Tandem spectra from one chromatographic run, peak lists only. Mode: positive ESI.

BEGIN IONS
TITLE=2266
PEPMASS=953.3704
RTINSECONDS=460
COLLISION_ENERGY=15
953.369 100
951.351 31
951.248 39
951.035 50
950.895 51
949.292 58
945.321 31
944.345 60
942.029 36
942.006 40
941.691 46
940.758 38
940.693 32
940.576 32
938.340 26
934.412 31
926.579 27
925.756 34
921.019 30
908.661 32
870.058 30
824.998 30
824.492 45
717.437 33
129.102 32
END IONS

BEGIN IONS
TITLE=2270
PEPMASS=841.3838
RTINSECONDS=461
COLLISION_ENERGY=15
838.572 52
836.101 53
833.427 40
833.016 42
830.862 46
829.239 65
825.505 43
824.493 93
823.007 40
819.128 48
810.696 47
803.676 40
801.018 45
800.979 49
791.040 60
786.336 47
783.106 43
778.144 40
717.432 61
676.426 100
670.489 48
631.406 45
578.746 42
574.779 52
136.076 42
129.101 52
120.081 52
84.081 57
END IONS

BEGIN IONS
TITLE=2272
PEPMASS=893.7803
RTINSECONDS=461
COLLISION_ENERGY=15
893.787 100
891.954 44
891.712 48
891.551 45
891.463 95
890.258 56
888.621 74
887.119 46
883.774 61
882.182 45
881.771 43
879.840 50
876.387 60
875.968 44
871.070 62
871.053 43
851.648 66
849.355 46
841.381 47
792.627 55
774.474 63
768.450 47
717.933 96
717.429 55
708.100 56
129.102 71
86.095 57
END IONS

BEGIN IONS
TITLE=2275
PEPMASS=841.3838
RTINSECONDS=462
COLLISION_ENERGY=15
839.299 39
838.850 35
838.754 41
838.277 38
838.206 35
837.605 75
837.270 45
837.252 65
833.580 46
832.843 36
831.374 39
830.877 35
825.500 48
825.439 43
824.993 66
824.490 64
815.864 46
791.062 42
717.923 35
717.429 73
699.387 42
693.380 56
652.515 38
136.075 47
129.102 97
120.080 100
84.081 70
70.065 55
END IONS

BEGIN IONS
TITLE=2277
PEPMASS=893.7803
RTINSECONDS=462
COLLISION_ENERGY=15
891.960 36
890.564 35
890.016 43
889.912 68
888.869 39
887.788 34
883.969 39
882.917 34
882.891 52
882.533 43
878.593 62
864.854 100
861.939 51
859.961 36
852.533 58
833.575 42
828.717 45
825.495 39
824.988 75
824.493 68
774.459 34
717.433 78
631.406 41
574.865 40
129.101 41
120.081 36
86.096 52
84.081 38
END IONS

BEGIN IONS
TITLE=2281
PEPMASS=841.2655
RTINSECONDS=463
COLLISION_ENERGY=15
839.438 67
839.154 59
839.136 76
838.474 50
835.781 54
835.342 100
833.893 48
832.255 48
830.656 91
828.707 58
828.553 55
826.615 49
825.688 49
824.996 77
815.493 52
796.631 62
788.925 47
783.323 58
760.721 47
742.019 76
741.379 50
725.673 52
717.423 61
695.253 50
129.101 71
120.081 78
86.096 47
84.081 70
END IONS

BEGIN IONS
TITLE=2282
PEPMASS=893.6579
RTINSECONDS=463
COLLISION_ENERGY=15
893.667 48
891.757 60
891.693 53
890.451 52
885.981 84
884.537 45
883.874 78
883.593 73
883.267 56
871.829 39
869.432 77
867.045 50
865.727 50
861.348 70
852.823 39
850.537 42
847.805 41
824.497 63
820.238 65
819.091 58
810.795 59
799.761 41
795.888 41
773.977 41
741.406 38
717.429 100
129.100 38
84.081 48
END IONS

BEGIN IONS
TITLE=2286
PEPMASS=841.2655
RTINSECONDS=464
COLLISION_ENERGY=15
839.496 48
839.350 56
837.954 48
836.119 41
833.934 56
831.083 53
828.874 42
826.710 48
825.417 39
824.491 56
822.307 41
819.133 55
817.805 74
815.551 68
814.689 44
813.340 43
803.941 40
793.121 98
717.428 72
715.769 38
700.394 41
693.715 43
174.060 38
136.076 62
129.102 100
110.071 46
86.096 55
84.081 38
END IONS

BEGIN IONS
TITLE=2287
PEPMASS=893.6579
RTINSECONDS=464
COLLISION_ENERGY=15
893.665 70
891.658 45
891.610 43
891.533 80
891.447 40
890.547 50
890.144 53
886.865 52
886.573 44
886.078 41
885.189 44
884.206 40
881.973 100
880.970 43
877.975 51
876.205 44
850.234 44
826.409 42
824.997 45
791.282 60
773.974 43
718.430 50
717.423 43
688.354 41
624.795 59
129.102 67
84.080 49
END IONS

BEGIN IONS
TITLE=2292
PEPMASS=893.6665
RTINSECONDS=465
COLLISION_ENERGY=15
892.097 43
891.992 40
891.964 43
891.717 47
887.628 46
886.371 70
884.177 100
880.820 43
874.441 61
868.494 48
862.277 43
857.128 49
842.623 62
824.992 48
824.495 38
819.609 50
819.239 55
814.568 84
813.110 49
799.618 44
789.323 39
778.506 62
763.825 50
759.543 57
750.019 42
722.539 62
129.101 76
120.080 43
END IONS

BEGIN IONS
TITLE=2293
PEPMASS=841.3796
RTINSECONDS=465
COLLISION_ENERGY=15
839.500 62
839.435 59
839.263 47
838.325 67
837.562 93
836.505 71
836.270 53
830.443 68
824.149 55
822.620 57
803.499 51
803.115 45
773.974 50
759.152 95
751.238 63
717.429 62
704.126 68
699.716 53
699.264 53
631.402 47
574.867 48
136.076 55
129.102 95
120.080 100
86.097 55
84.080 77
84.044 52
70.065 67
END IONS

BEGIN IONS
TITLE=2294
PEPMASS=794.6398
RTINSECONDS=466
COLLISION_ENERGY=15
792.694 40
791.691 51
788.349 84
787.622 43
786.112 39
778.067 84
775.151 41
771.538 53
771.436 46
768.604 75
767.908 55
766.957 44
765.468 53
765.221 54
752.631 82
738.112 40
718.434 47
717.428 100
706.370 39
699.390 58
550.002 44
136.075 45
129.103 84
120.081 49
87.055 48
86.096 70
84.081 93
84.043 44
END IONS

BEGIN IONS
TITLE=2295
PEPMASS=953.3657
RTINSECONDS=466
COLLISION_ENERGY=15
950.982 100
950.924 99
950.651 44
950.232 86
949.970 46
949.824 88
947.423 45
946.831 79
945.237 43
944.225 59
934.719 50
932.847 61
929.998 43
919.513 49
908.054 50
904.146 57
889.394 69
851.433 43
828.769 46
824.995 66
753.841 45
742.937 49
717.925 47
END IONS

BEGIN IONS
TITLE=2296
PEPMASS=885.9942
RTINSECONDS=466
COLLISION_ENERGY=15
883.657 40
883.417 40
881.888 85
879.107 61
876.996 60
876.894 51
876.808 58
876.461 45
875.457 87
874.906 42
874.084 60
872.422 97
867.261 47
862.872 45
854.752 45
842.207 69
839.954 100
821.980 42
807.525 51
795.588 49
794.595 42
766.902 53
748.551 51
734.673 48
690.204 39
660.100 50
159.090 40
120.081 48
END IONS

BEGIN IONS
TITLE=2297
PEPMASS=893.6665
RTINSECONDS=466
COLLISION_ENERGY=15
893.658 70
891.058 59
890.488 51
890.219 52
889.006 53
888.231 99
887.202 74
885.043 80
883.319 54
882.946 67
881.959 63
877.088 64
876.059 68
870.858 54
864.042 67
863.206 46
859.060 48
857.451 47
850.394 52
847.566 57
841.938 100
825.004 56
807.388 71
762.415 49
717.428 59
129.101 48
120.080 56
84.081 86
END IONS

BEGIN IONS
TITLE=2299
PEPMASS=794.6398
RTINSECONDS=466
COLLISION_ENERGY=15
790.720 41
790.088 60
788.276 31
788.132 32
786.417 46
784.601 49
784.410 30
773.809 32
773.001 36
770.672 30
765.109 38
760.264 39
757.042 33
743.927 35
741.138 30
738.923 34
727.251 47
717.426 43
707.363 36
699.386 41
665.705 67
549.995 36
239.153 32
136.075 62
129.102 88
120.081 100
86.096 41
84.081 77
END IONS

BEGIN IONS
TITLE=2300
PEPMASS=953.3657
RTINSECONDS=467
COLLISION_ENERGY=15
953.365 100
951.783 37
951.168 39
951.143 41
951.047 71
950.859 24
950.728 35
950.485 32
949.955 32
944.548 37
943.413 45
942.217 26
941.753 35
940.884 27
919.388 29
915.072 47
912.440 27
903.580 24
893.175 46
869.815 27
866.524 26
824.487 40
813.414 35
758.533 29
129.101 29
END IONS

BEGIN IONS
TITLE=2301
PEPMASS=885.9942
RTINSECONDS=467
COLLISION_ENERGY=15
884.171 100
883.235 47
883.135 67
882.315 37
882.214 34
880.407 39
879.964 42
864.148 44
864.024 45
863.335 33
860.734 42
851.643 60
850.878 33
837.257 95
829.102 59
826.638 64
822.845 30
815.923 29
813.380 50
802.985 29
801.989 57
801.566 32
798.395 34
783.896 61
770.682 31
734.445 31
129.102 56
86.096 53
END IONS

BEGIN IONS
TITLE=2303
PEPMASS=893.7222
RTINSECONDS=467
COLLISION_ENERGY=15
891.706 62
891.370 68
882.562 46
876.516 61
870.002 49
869.719 47
867.912 47
867.050 46
865.598 60
864.901 79
864.208 64
860.586 67
860.067 46
856.994 83
852.906 56
851.934 48
847.067 65
845.579 59
844.120 55
841.073 74
833.809 71
831.625 51
821.986 57
812.987 100
788.052 54
778.138 47
625.555 69
129.101 75
END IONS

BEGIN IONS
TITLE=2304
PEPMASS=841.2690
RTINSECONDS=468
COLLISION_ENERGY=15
839.749 82
839.504 88
839.464 54
838.485 52
838.198 93
835.424 76
832.486 97
832.390 53
830.677 90
830.162 86
828.582 97
828.534 56
828.442 75
828.188 99
824.989 61
824.492 55
822.631 59
815.767 68
814.944 52
774.109 62
768.343 62
729.528 55
717.428 72
129.101 87
120.081 59
110.070 52
86.096 100
84.081 90
END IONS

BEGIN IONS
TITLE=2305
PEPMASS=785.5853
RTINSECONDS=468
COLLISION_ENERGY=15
782.194 62
780.914 60
780.553 64
779.180 55
776.787 58
776.420 54
771.559 57
771.429 92
766.473 32
766.300 32
764.392 71
762.916 83
755.007 35
750.142 49
737.181 41
718.522 44
714.715 45
710.816 47
707.454 33
705.922 36
681.971 36
675.558 46
136.076 41
129.102 100
120.080 54
84.080 71
84.046 38
72.079 33
END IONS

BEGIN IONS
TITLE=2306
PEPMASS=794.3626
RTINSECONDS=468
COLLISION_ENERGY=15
792.706 78
792.677 62
791.974 44
791.685 53
791.653 37
789.494 82
787.731 38
786.190 44
784.757 49
782.697 76
776.389 46
775.734 72
774.529 36
773.818 37
772.806 36
772.068 37
765.096 38
750.473 54
747.150 42
717.424 46
717.173 37
677.188 46
586.909 50
136.076 54
129.102 100
120.081 61
86.095 59
84.080 55
END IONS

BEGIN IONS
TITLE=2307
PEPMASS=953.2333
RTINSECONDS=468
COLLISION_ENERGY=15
951.142 32
950.443 36
950.293 38
950.241 33
950.001 100
949.357 40
949.232 54
948.791 34
946.509 36
944.078 37
943.292 32
942.316 39
940.992 67
940.522 33
940.234 59
938.415 34
936.458 75
934.486 44
912.069 42
872.377 45
852.374 71
850.847 34
824.999 33
824.490 44
788.249 42
717.427 42
129.103 44
120.081 35
END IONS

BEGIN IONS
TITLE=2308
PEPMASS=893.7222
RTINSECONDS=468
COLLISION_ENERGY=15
892.016 39
891.568 50
890.152 100
886.973 94
884.561 39
883.229 52
883.155 74
881.635 63
881.580 40
873.298 52
872.201 65
869.080 49
860.247 40
859.724 62
852.053 60
838.001 43
832.168 76
824.489 55
814.348 41
812.333 66
806.050 41
798.363 39
789.888 38
747.377 38
715.776 61
136.076 50
129.102 73
84.081 46
END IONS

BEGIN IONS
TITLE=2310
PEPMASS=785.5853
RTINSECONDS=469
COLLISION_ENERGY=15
782.420 42
782.405 60
774.928 54
773.418 61
770.581 60
768.766 52
766.082 77
758.766 60
756.100 42
752.040 41
749.379 42
735.998 56
732.110 60
720.929 45
717.930 46
711.973 55
711.541 70
707.588 45
704.419 69
697.624 52
661.477 42
658.351 42
136.076 51
129.102 100
120.080 52
110.072 53
84.080 58
70.065 52
END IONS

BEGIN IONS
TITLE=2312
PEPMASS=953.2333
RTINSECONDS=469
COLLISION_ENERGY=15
953.226 55
951.340 80
951.217 71
950.886 80
950.506 56
949.944 78
949.689 54
948.018 62
947.549 83
945.690 64
945.575 59
942.279 68
942.017 59
941.380 100
940.750 82
940.556 81
940.308 54
937.494 71
931.852 84
931.763 80
930.874 62
898.394 100
885.064 53
883.752 54
851.823 68
795.359 82
655.387 53
END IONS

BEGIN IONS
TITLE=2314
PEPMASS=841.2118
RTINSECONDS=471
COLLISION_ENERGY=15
841.213 86
837.480 77
837.148 53
833.393 42
832.699 56
831.901 48
824.915 51
819.707 41
812.489 49
812.433 71
798.016 52
793.876 40
789.064 41
787.300 100
783.326 76
778.317 74
764.709 55
750.728 42
744.117 43
743.551 94
738.166 48
709.307 63
184.873 81
136.074 45
129.102 42
115.081 42
84.079 56
50.962 43
END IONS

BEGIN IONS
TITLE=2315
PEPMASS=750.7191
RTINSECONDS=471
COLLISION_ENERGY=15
746.886 38
745.202 40
742.241 61
740.508 50
738.332 51
737.466 48
737.180 41
736.058 37
734.137 40
728.801 88
721.038 40
715.026 51
713.490 38
710.632 39
704.793 37
703.852 44
696.567 70
682.982 38
671.339 44
599.015 46
533.443 73
216.092 82
136.075 89
129.101 93
120.081 76
110.071 52
86.097 100
84.082 50
END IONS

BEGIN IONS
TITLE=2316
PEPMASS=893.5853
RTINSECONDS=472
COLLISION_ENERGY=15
891.981 97
891.428 56
891.075 50
888.472 52
886.871 66
885.047 97
884.996 54
883.900 72
883.385 48
882.912 70
873.961 57
870.740 50
863.324 55
853.953 63
851.926 76
845.701 55
844.232 55
839.378 48
835.300 53
813.433 100
792.226 54
773.586 53
771.058 49
717.928 61
129.102 85
120.081 82
97.127 88
86.096 64
END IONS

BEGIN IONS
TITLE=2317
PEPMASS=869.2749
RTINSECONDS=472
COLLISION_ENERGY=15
867.143 44
866.269 49
864.837 48
864.184 70
863.764 41
863.690 41
859.786 45
855.464 47
854.452 47
852.180 46
847.891 47
847.324 80
837.429 35
829.592 59
825.894 53
823.904 53
821.755 34
819.350 37
800.869 45
788.133 44
764.920 38
735.244 37
724.669 33
711.706 66
697.230 34
129.102 100
120.080 57
84.080 42
END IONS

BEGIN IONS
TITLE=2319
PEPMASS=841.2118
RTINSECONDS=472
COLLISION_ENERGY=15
839.241 50
839.041 100
838.784 62
838.757 64
837.661 48
837.005 52
831.320 46
830.652 38
829.967 39
827.067 60
825.003 46
815.431 41
814.828 77
795.990 43
741.936 41
735.613 38
729.379 47
718.426 35
717.426 35
707.500 53
692.220 46
677.565 41
667.587 36
136.074 39
129.102 72
120.080 57
84.081 50
70.065 44
END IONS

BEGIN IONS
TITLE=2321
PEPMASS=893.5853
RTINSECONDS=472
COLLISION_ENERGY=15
893.580 40
890.919 38
890.514 66
887.923 35
883.110 31
878.255 29
878.101 31
870.780 35
869.723 43
869.519 29
866.087 62
857.436 38
851.423 30
843.380 64
839.345 32
836.961 33
824.993 37
824.495 30
821.083 35
796.781 52
785.843 100
763.077 45
129.102 69
120.978 43
120.081 50
86.096 36
84.081 56
84.045 33
END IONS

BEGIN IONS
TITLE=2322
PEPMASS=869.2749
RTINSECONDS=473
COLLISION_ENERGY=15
867.763 100
867.355 46
867.223 53
866.765 91
862.110 38
856.186 55
850.776 36
847.445 49
847.312 50
846.472 42
845.487 41
839.017 39
835.143 41
834.785 64
834.105 43
822.927 70
814.783 46
801.531 39
795.680 39
791.482 36
791.177 51
741.167 37
731.824 75
674.005 37
660.179 37
136.074 54
129.102 52
120.081 61
END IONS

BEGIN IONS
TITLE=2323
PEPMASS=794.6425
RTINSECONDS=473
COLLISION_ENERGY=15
794.651 36
790.723 50
790.284 36
790.225 40
788.963 43
786.732 42
786.558 42
786.258 44
782.674 42
776.875 57
776.402 40
774.158 52
772.366 42
771.283 76
761.630 73
758.982 43
740.923 37
737.965 80
723.959 43
723.843 42
715.050 43
574.871 46
535.944 46
136.075 54
129.102 88
120.081 44
110.072 39
84.080 100
END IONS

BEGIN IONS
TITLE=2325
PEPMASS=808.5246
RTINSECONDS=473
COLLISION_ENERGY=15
803.091 33
795.673 44
793.634 60
789.873 71
789.728 63
786.804 34
786.719 86
780.001 78
772.162 53
760.247 38
756.167 88
752.453 37
752.356 39
744.046 84
732.875 34
731.998 37
726.369 100
724.666 79
722.925 34
718.257 37
718.133 37
161.010 40
129.102 71
86.097 51
69.009 45
67.955 41
61.974 35
53.914 54
END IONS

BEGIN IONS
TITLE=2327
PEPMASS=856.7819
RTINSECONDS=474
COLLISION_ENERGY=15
854.417 48
853.773 31
852.600 35
849.338 38
847.754 37
841.025 99
840.976 32
829.352 35
822.735 46
817.785 61
817.233 52
816.215 36
814.765 37
799.513 52
792.835 62
789.586 34
788.668 29
779.052 100
772.223 30
772.130 33
752.818 56
735.050 33
704.833 33
632.269 32
614.814 36
590.096 29
129.102 48
110.071 30
END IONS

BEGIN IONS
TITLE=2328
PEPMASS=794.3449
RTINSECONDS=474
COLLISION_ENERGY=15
792.011 49
791.758 43
790.716 46
786.798 41
785.290 41
783.746 46
782.132 57
777.867 41
773.202 43
770.125 50
763.203 39
746.345 38
731.183 78
721.388 40
696.449 51
678.260 41
677.928 37
666.203 45
660.938 37
658.984 60
658.100 79
574.870 61
136.076 49
129.102 88
120.081 77
86.096 88
84.081 100
84.045 41
END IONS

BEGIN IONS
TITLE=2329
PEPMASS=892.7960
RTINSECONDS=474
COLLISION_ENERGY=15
891.043 88
890.648 52
890.587 60
889.756 45
877.465 59
877.036 45
873.732 45
862.907 49
859.795 99
857.630 55
835.016 80
824.498 58
821.911 62
819.305 50
818.768 59
810.024 44
796.866 93
777.435 56
772.177 77
769.233 56
768.723 100
738.388 50
693.607 49
136.076 44
129.102 73
120.080 68
86.096 61
70.065 48
END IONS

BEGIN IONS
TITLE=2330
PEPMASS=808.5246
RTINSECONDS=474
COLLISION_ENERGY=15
806.867 59
806.470 45
805.690 50
800.300 34
799.608 35
799.409 40
797.840 37
797.532 40
791.883 44
791.323 34
786.714 51
785.506 49
785.243 60
784.766 64
768.137 37
763.089 54
756.688 40
755.308 35
743.403 36
584.588 46
243.127 100
159.093 44
136.075 69
120.080 53
110.071 65
86.096 48
84.080 57
70.065 61
END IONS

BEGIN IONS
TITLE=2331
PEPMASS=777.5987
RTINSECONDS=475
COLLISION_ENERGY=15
777.606 48
775.808 35
772.584 39
771.370 45
767.211 42
767.066 37
765.544 44
754.740 33
749.042 50
746.393 46
733.875 50
732.294 41
713.858 48
709.325 45
688.349 35
684.387 45
674.335 35
672.868 31
662.139 45
653.055 38
652.325 32
136.076 59
129.102 82
120.080 75
86.096 65
84.081 100
84.044 37
70.064 40
END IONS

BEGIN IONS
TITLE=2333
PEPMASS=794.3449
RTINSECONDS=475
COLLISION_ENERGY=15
792.552 44
791.353 33
790.662 57
784.715 72
783.894 29
782.906 36
781.726 45
774.407 40
771.673 43
769.921 29
765.535 29
757.643 29
757.285 30
752.572 64
751.158 33
736.066 29
718.429 36
711.728 50
695.694 36
679.342 36
670.672 35
136.076 66
129.102 100
120.080 54
110.071 42
86.095 39
84.081 53
72.080 30
END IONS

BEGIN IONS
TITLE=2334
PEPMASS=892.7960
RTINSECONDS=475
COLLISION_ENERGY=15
886.214 43
884.516 49
882.902 50
881.992 41
879.670 54
876.893 42
873.889 42
873.203 68
871.234 95
866.374 39
861.757 86
857.070 40
856.387 39
854.422 45
853.103 49
848.496 68
826.836 44
824.796 100
824.492 43
816.091 50
802.025 48
797.419 55
794.627 38
793.322 40
691.477 49
136.075 45
129.102 69
86.096 44
END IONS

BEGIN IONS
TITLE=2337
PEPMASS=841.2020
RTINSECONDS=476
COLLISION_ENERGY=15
839.561 46
837.840 56
835.735 45
835.425 34
832.109 35
831.263 86
828.456 41
819.448 34
817.999 34
813.219 66
809.249 37
807.372 45
794.503 44
793.039 35
788.563 55
787.271 51
778.069 34
773.041 35
763.840 34
759.623 41
758.277 40
717.426 34
641.677 35
136.075 72
129.101 81
120.080 95
86.096 100
84.080 36
END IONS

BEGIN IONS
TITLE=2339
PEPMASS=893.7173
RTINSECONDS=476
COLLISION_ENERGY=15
891.654 53
890.740 77
889.721 100
887.410 53
887.071 52
881.538 51
881.457 50
875.978 53
875.591 49
865.756 76
852.275 93
843.383 53
841.034 78
837.169 65
835.269 86
831.548 91
824.587 61
819.575 58
816.934 53
777.885 54
773.689 86
717.430 60
136.076 70
129.102 95
120.080 63
110.070 59
86.097 51
84.081 52
END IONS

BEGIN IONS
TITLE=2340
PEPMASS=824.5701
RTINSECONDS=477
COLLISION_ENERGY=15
822.845 50
817.781 41
812.116 46
810.932 37
810.733 33
808.480 46
806.277 42
804.458 33
800.953 34
800.189 42
799.848 50
793.252 44
789.823 38
781.711 33
776.054 61
772.380 75
758.126 51
751.738 38
749.744 43
747.507 65
744.948 49
737.979 34
732.069 86
136.075 46
129.102 100
120.080 70
84.080 34
70.065 35
END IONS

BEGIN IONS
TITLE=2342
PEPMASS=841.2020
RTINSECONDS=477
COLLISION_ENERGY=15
839.043 89
837.693 62
835.168 35
832.629 38
829.312 43
829.012 47
828.195 41
824.994 35
824.488 37
823.191 40
821.436 47
818.162 35
814.891 39
805.353 46
797.771 59
792.069 47
775.054 52
766.747 42
717.429 34
639.440 46
183.146 100
136.076 43
129.102 94
120.080 92
110.071 48
86.096 52
84.081 75
70.065 36
END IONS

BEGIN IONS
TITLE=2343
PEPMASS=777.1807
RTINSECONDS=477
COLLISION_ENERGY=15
774.980 67
769.767 61
768.428 60
765.939 56
765.742 76
759.084 58
751.444 79
749.449 63
743.903 55
740.615 67
729.234 53
729.071 58
723.621 48
722.460 59
716.595 77
710.138 50
697.191 51
688.520 53
686.733 54
684.182 57
662.573 75
159.090 53
136.077 92
129.102 91
120.080 100
110.071 57
86.096 69
84.080 90
END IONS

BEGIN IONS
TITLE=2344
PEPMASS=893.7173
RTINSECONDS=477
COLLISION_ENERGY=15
889.744 66
887.555 63
880.762 56
879.602 51
879.389 75
879.195 66
877.357 69
876.020 52
873.042 62
872.525 68
857.240 65
856.132 61
845.341 54
845.153 61
843.873 50
843.582 56
830.291 53
816.092 76
800.165 73
792.470 51
788.416 73
725.180 85
674.215 66
136.075 61
129.102 100
120.080 62
86.096 77
84.080 66
END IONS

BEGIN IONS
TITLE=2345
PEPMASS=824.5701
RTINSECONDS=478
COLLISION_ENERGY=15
822.982 44
822.594 57
820.096 33
816.946 96
811.926 59
811.585 49
808.680 37
804.361 100
799.957 49
799.039 43
798.304 59
786.442 67
782.995 35
770.681 45
755.457 70
745.065 36
740.904 39
708.380 37
694.022 38
677.844 76
669.111 72
668.754 37
159.092 38
136.075 36
129.103 45
120.080 73
110.072 40
86.096 79
END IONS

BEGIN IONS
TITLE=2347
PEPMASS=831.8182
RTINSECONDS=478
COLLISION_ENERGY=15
830.109 40
829.157 40
828.745 37
828.451 38
822.936 55
821.986 42
821.532 43
816.537 42
814.620 72
811.774 52
794.603 37
702.921 37
659.909 36
159.090 35
136.075 60
129.102 88
120.082 36
89.927 36
84.917 72
83.014 36
76.957 36
67.013 74
63.911 43
63.892 70
59.065 38
57.050 45
55.939 40
52.056 100
END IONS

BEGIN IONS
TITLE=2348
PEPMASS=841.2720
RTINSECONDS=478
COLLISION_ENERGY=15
839.707 41
839.439 74
839.279 45
839.161 80
838.205 38
837.357 39
830.763 74
829.789 35
828.817 42
826.070 32
825.686 50
821.294 67
818.474 43
810.605 43
810.480 76
794.822 45
786.482 39
767.975 35
717.427 51
678.630 50
673.594 34
136.075 55
129.102 100
120.080 41
110.070 36
86.095 47
84.081 61
72.080 42
END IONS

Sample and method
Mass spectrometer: Waters SYNAPT G2-S
